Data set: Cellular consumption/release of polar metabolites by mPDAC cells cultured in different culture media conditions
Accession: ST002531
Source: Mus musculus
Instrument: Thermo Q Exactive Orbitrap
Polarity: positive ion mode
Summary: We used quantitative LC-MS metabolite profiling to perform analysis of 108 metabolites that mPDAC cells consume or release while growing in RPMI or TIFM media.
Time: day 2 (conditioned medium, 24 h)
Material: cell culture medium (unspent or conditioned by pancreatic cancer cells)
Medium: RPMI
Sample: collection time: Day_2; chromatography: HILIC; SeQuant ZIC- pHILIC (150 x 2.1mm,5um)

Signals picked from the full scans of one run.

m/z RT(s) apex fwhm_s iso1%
668.105 636 1.1e5 11 -
74.024 636 9.5e4 8 -
157.061 636 7.9e4 17 -
212.149 636 6.6e4 8 -
184.109 636 5.9e4 36 -
140.063 638 3.6e5 10 -
76.031 638 2.7e5 10 -
438.071 638 2.4e5 14 -
337.042 638 2.3e5 11 -
88.040 638 1.8e5 12 -
175.072 638 1.7e5 8 -
116.035 638 1.7e5 8 -
158.101 638 1.1e5 13 -
254.114 638 1.1e5 55 -
297.092 638 7.8e4 5 -
126.055 638 6.3e4 12 -
376.190 638 5.9e4 8 -
272.126 638 5.6e4 12 -
91.050 639 5.8e5 11 -
179.085 639 4.9e5 10 -
178.009 639 3.9e5 14 -
341.055 639 2.6e5 14 -
160.041 639 2.2e5 11 -
346.101 639 1.3e5 13 -
216.036 639 1.2e5 12 -
223.049 639 1.2e5 13 -
459.962 639 9.5e4 13 -
460.053 639 9.0e4 13 -
252.145 639 7.5e4 20 -
319.061 639 6.7e4 7 -
125.147 639 6.5e4 5 -
213.124 639 5.7e4 14 -
197.996 639 4.9e4 6 -
138.064 640 3.2e5 11 -
138.054 640 2.3e5 6 -
273.120 640 1.2e5 12 -
131.163 640 6.4e4 36 -
147.114 640 6.2e4 24 -
221.040 640 4.6e4 30 -
280.134 641 1.3e5 10 -
319.073 641 1.0e5 8 -
433.242 641 8.7e4 64 -
335.101 641 8.1e4 8 -
250.093 641 8.1e4 17 -
359.024 641 6.6e4 11 -
151.097 641 6.5e4 12 -
293.223 641 5.6e4 12 -
139.098 642 2.4e5 42 -
325.171 642 2.2e5 11 -
201.088 642 8.1e4 31 -
482.406 642 5.2e4 37 -
141.103 642 4.9e4 12 -
115.965 642 4.6e4 8 -
131.118 643 2.4e5 22 -
293.107 643 1.7e5 10 -
865.304 643 7.9e4 11 -
668.011 643 7.6e4 11 -
326.197 643 6.1e4 38 -
303.140 643 5.0e4 11 -
231.055 643 4.9e4 7 -
255.047 645 2.8e5 12 -
113.159 645 2.3e5 8 -
204.005 645 1.5e5 18 -
191.141 645 9.4e4 17 -
310.133 645 8.7e4 21 -
309.115 645 7.2e4 7 -
195.079 645 7.0e4 19 -
503.162 645 6.5e4 10 -
213.090 646 2.1e5 11 -
277.029 646 1.8e5 12 -
332.096 646 1.6e5 12 -
258.139 646 1.2e5 10 -
317.167 646 1.0e5 6 -
173.093 646 8.4e4 35 -
299.185 646 7.5e4 8 -
680.480 646 6.7e4 35 -
217.119 646 6.4e4 17 -
440.385 646 6.4e4 17 -
228.233 646 5.2e4 20 -
342.203 646 5.2e4 13 -
169.449 646 4.7e4 6 -
224.323 646 4.7e4 8 -
321.151 647 4.5e5 29 -
283.154 647 3.6e5 14 -
104.104 647 3.2e5 11 -
237.137 647 1.4e5 13 -
104.116 647 1.2e5 17 -
104.096 647 1.1e5 18 -
235.072 647 9.7e4 11 -
104.092 647 9.0e4 13 -
113.152 647 9.0e4 13 -
274.093 647 8.6e4 17 -
103.062 647 8.2e4 17 -
139.087 647 6.9e4 8 -
238.200 647 6.3e4 16 -
168.069 647 6.3e4 29 -
277.151 647 5.0e4 6 -
231.125 647 4.5e4 8 -
285.169 648 5.4e5 12 -
178.092 648 3.3e5 13 -
